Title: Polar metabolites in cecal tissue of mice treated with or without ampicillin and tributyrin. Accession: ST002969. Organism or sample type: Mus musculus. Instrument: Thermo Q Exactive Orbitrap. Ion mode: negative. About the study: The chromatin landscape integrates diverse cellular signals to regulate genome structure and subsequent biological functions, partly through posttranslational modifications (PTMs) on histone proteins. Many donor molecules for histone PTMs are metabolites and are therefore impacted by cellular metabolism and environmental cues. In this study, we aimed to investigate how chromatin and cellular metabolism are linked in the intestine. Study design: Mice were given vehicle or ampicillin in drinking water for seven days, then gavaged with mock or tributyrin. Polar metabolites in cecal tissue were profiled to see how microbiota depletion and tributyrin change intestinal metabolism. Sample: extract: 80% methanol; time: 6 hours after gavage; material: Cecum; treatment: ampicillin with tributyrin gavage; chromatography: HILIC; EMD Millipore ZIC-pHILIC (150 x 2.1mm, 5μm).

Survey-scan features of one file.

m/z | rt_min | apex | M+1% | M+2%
68.996 | 2.89 | 1.8e5 | - | -
228.160 | 2.89 | 1.7e5 | - | -
234.081 | 2.89 | 1.6e5 | - | -
217.108 | 2.89 | 1.5e5 | - | -
325.202 | 2.89 | 1.5e5 | - | -
231.124 | 2.89 | 1.5e5 | - | -
87.045 | 2.89 | 1.4e5 | - | -
236.093 | 2.89 | 1.3e5 | - | -
377.198 | 2.89 | 1.3e5 | - | -
214.145 | 2.89 | 1.3e5 | - | -
204.124 | 2.89 | 1.2e5 | - | -
328.249 | 2.89 | 1.2e5 | - | -
213.077 | 2.89 | 1.1e5 | - | -
206.082 | 2.89 | 1.1e5 | - | -
227.093 | 2.89 | 1.1e5 | - | -
245.103 | 2.89 | 1.0e5 | - | -
285.207 | 2.89 | 9.9e4 | - | -
277.123 | 2.89 | 9.6e4 | - | -
391.180 | 2.89 | 9.5e4 | - | -
241.108 | 2.89 | 9.4e4 | - | -
186.114 | 2.89 | 9.4e4 | - | -
203.129 | 2.89 | 9.2e4 | - | -
127.051 | 2.89 | 9.1e4 | - | -
345.228 | 2.89 | 8.8e4 | - | -
203.093 | 2.89 | 8.5e4 | - | -
110.025 | 2.89 | 8.5e4 | - | -
187.061 | 2.89 | 8.4e4 | - | -
99.009 | 2.89 | 8.3e4 | - | -
225.113 | 2.89 | 7.9e4 | - | -
291.145 | 2.89 | 7.8e4 | - | -
179.012 | 2.89 | 7.6e4 | - | -
241.145 | 2.89 | 7.1e4 | - | -
231.087 | 2.89 | 7.0e4 | - | -
360.239 | 2.89 | 6.6e4 | - | -
127.001 | 2.89 | 6.6e4 | - | -
161.083 | 2.89 | 6.5e4 | - | -
184.098 | 2.89 | 6.5e4 | - | -
407.280 | 2.89 | 6.5e4 | - | -
79.957 | 2.89 | 6.4e4 | - | -
233.103 | 2.89 | 6.3e4 | - | -
435.252 | 2.89 | 6.2e4 | - | -
243.088 | 2.89 | 6.0e4 | - | -
199.061 | 2.89 | 5.9e4 | - | -
190.054 | 2.89 | 5.9e4 | - | -
517.229 | 2.89 | 5.4e5 | - | -
569.275 | 2.89 | 4.6e5 | 43 | -
793.440 | 2.89 | 3.8e5 | 65 | -
466.295 | 2.89 | 3.7e5 | 32 | -
664.420 | 2.89 | 3.5e5 | 53 | -
520.268 | 2.89 | 3.1e5 | - | -
645.495 | 2.89 | 3.0e5 | - | -
598.374 | 2.89 | 2.9e5 | - | -
511.328 | 2.89 | 2.8e5 | - | -
625.360 | 2.89 | 2.5e5 | - | -
468.249 | 2.89 | 2.4e5 | - | -
594.343 | 2.89 | 2.1e5 | - | -
552.332 | 2.89 | 2.1e5 | - | -
578.347 | 2.89 | 1.7e5 | - | -
483.152 | 2.89 | 1.3e5 | - | -
456.244 | 2.89 | 1.3e5 | - | -
576.333 | 2.89 | 1.1e5 | - | -
149.001 | 2.92 | 5.4e5 | - | -
114.936 | 2.92 | 1.3e5 | - | -
143.035 | 2.92 | 8.3e4 | - | -
170.082 | 2.92 | 7.2e4 | - | -
457.236 | 2.92 | 3.1e5 | 35 | -
496.304 | 2.92 | 2.4e5 | - | -
494.362 | 2.92 | 1.6e5 | - | -
546.286 | 2.92 | 1.6e5 | - | -
801.549 | 2.92 | 1.4e5 | - | -
605.331 | 2.92 | 1.4e5 | - | -
700.501 | 2.92 | 1.2e5 | - | -
269.139 | 2.95 | 1.2e5 | - | -
778.558 | 2.95 | 1.0e5 | - | -
518.232 | 2.95 | 1.0e5 | - | -
776.602 | 2.95 | 6.8e4 | - | -
72.987 | 2.98 | 1.4e5 | - | -
135.971 | 2.98 | 1.0e5 | - | -
701.508 | 2.98 | 1.0e5 | 61 | -
833.610 | 2.98 | 9.1e4 | 29 | -
61.007 | 3.01 | 6.6e4 | - | -
605.406 | 3.01 | 1.6e5 | 37 | -
851.564 | 3.01 | 1.3e5 | - | -
169.098 | 3.04 | 1.8e5 | 11 | -
134.895 | 3.04 | 1.1e5 | - | -
96.970 | 3.04 | 6.7e4 | - | -
122.025 | 3.04 | 5.9e4 | - | -
777.547 | 3.04 | 1.5e5 | - | -
825.549 | 3.04 | 9.2e4 | - | -
681.297 | 3.04 | 6.1e4 | - | -
116.929 | 3.07 | 2.2e5 | - | -
61.008 | 3.07 | 1.3e5 | - | -
84.991 | 3.07 | 7.0e4 | - | -
91.030 | 3.10 | 2.7e5 | - | -
131.036 | 3.10 | 1.6e5 | - | -
122.036 | 3.10 | 1.5e5 | - | -
134.072 | 3.10 | 1.2e5 | - | -
177.078 | 3.10 | 9.3e4 | - | -
66.010 | 3.10 | 9.3e4 | - | -
93.009 | 3.10 | 8.2e4 | - | -
69.009 | 3.10 | 5.7e4 | - | -
855.595 | 3.10 | 2.0e5 | - | -
447.134 | 3.13 | 1.5e5 | 26 | -
744.554 | 3.13 | 1.4e5 | - | -
752.559 | 3.13 | 8.9e4 | - | -
170.021 | 3.16 | 1.6e5 | - | -
856.604 | 3.16 | 9.8e4 | - | -
130.087 | 3.19 | 1.4e5 | - | -
230.997 | 3.19 | 6.3e4 | - | -
824.546 | 3.19 | 1.6e5 | - | -
112.052 | 3.22 | 4.3e5 | - | -
60.977 | 3.22 | 1.5e5 | - | -
770.514 | 3.22 | 6.3e4 | - | -
71.014 | 3.25 | 8.5e4 | - | -
768.551 | 3.25 | 8.9e4 | - | -
61.009 | 3.28 | 1.3e5 | - | -
183.005 | 3.28 | 6.8e4 | - | -
751.551 | 3.28 | 1.8e5 | - | -
763.512 | 3.28 | 1.2e5 | - | -
166.054 | 3.31 | 2.5e5 | - | -
97.041 | 3.31 | 1.9e5 | - | -
72.987 | 3.31 | 1.5e5 | - | -
720.498 | 3.31 | 2.7e5 | - | -
772.529 | 3.31 | 2.1e5 | 61 | -
765.528 | 3.31 | 1.7e5 | - | -
774.543 | 3.31 | 1.7e5 | 45 | -
60.978 | 3.34 | 1.3e5 | - | -
122.036 | 3.34 | 8.0e4 | - | -
724.529 | 3.34 | 2.2e5 | 36 | -
850.561 | 3.34 | 2.0e5 | - | -
726.545 | 3.34 | 1.4e5 | 36 | -
853.580 | 3.34 | 1.2e5 | - | -
715.512 | 3.34 | 8.1e4 | - | -
93.010 | 3.37 | 8.4e4 | - | -
187.007 | 3.37 | 6.5e4 | - | -
137.083 | 3.37 | 5.8e4 | - | -
723.521 | 3.37 | 2.8e5 | - | -
739.512 | 3.37 | 1.2e5 | - | -
701.534 | 3.37 | 6.0e4 | 31 | -
65.014 | 3.40 | 5.9e5 | - | -
91.030 | 3.40 | 4.5e5 | - | -
66.010 | 3.40 | 3.9e5 | - | -
120.057 | 3.40 | 3.7e5 | - | -
131.037 | 3.40 | 2.4e5 | - | -
136.052 | 3.40 | 2.3e5 | - | -
150.067 | 3.40 | 2.1e5 | - | -
159.068 | 3.40 | 1.7e5 | - | -
81.046 | 3.40 | 1.7e5 | - | -
153.019 | 3.40 | 1.5e5 | - | -
90.010 | 3.40 | 1.2e5 | - | -
172.063 | 3.40 | 1.0e5 | - | -
116.025 | 3.40 | 9.2e4 | - | -
162.067 | 3.40 | 8.2e4 | - | -
67.030 | 3.40 | 7.8e4 | - | -
104.026 | 3.40 | 7.1e4 | - | -
189.078 | 3.40 | 6.5e4 | - | -
108.040 | 3.40 | 6.3e4 | - | -
190.073 | 3.40 | 6.2e4 | - | -
160.063 | 3.40 | 6.2e4 | - | -
133.041 | 3.40 | 5.8e4 | - | -
213.089 | 3.40 | 5.7e4 | - | -
762.509 | 3.40 | 2.6e5 | - | -
816.541 | 3.40 | 1.3e5 | - | -
716.524 | 3.40 | 1.0e5 | - | -
840.540 | 3.40 | 9.2e4 | - | -
788.520 | 3.40 | 6.7e4 | - | -
867.559 | 3.40 | 6.6e4 | - | -
213.150 | 3.43 | 7.6e4 | - | -
736.493 | 3.44 | 8.6e4 | - | -
793.544 | 3.47 | 9.5e4 | - | -
869.575 | 3.47 | 7.0e4 | - | -
531.272 | 3.47 | 6.1e4 | - | -
621.401 | 3.50 | 5.0e5 | 40 | -
471.333 | 3.50 | 1.9e5 | 31 | -
845.575 | 3.50 | 1.8e5 | - | -
509.289 | 3.50 | 1.7e5 | 26 | -
698.514 | 3.50 | 1.3e5 | - | -
721.505 | 3.50 | 1.0e5 | - | -
698.486 | 3.50 | 8.2e4 | - | -
61.008 | 3.52 | 1.4e5 | - | -
792.540 | 3.53 | 1.9e5 | - | -
256.101 | 3.55 | 1.5e5 | - | -
868.572 | 3.56 | 1.4e5 | - | -
866.556 | 3.56 | 1.2e5 | - | -
623.416 | 3.56 | 7.1e4 | - | -
817.544 | 3.56 | 6.0e4 | - | -
508.276 | 3.56 | 5.7e4 | - | -
107.045 | 3.58 | 5.6e5 | - | -
125.036 | 3.58 | 2.6e5 | - | -
249.032 | 3.58 | 2.3e5 | 12 | -
72.988 | 3.58 | 1.9e5 | - | -
122.036 | 3.58 | 1.8e5 | - | -
108.057 | 3.58 | 1.5e5 | - | -
162.079 | 3.58 | 8.4e4 | - | -
161.083 | 3.58 | 7.8e4 | - | -
110.044 | 3.58 | 6.4e4 | - | -
466.308 | 3.59 | 1.4e5 | - | -
269.045 | 3.61 | 5.7e5 | - | -
202.054 | 3.61 | 4.1e5 | 11 | -
114.936 | 3.61 | 5.8e4 | - | -
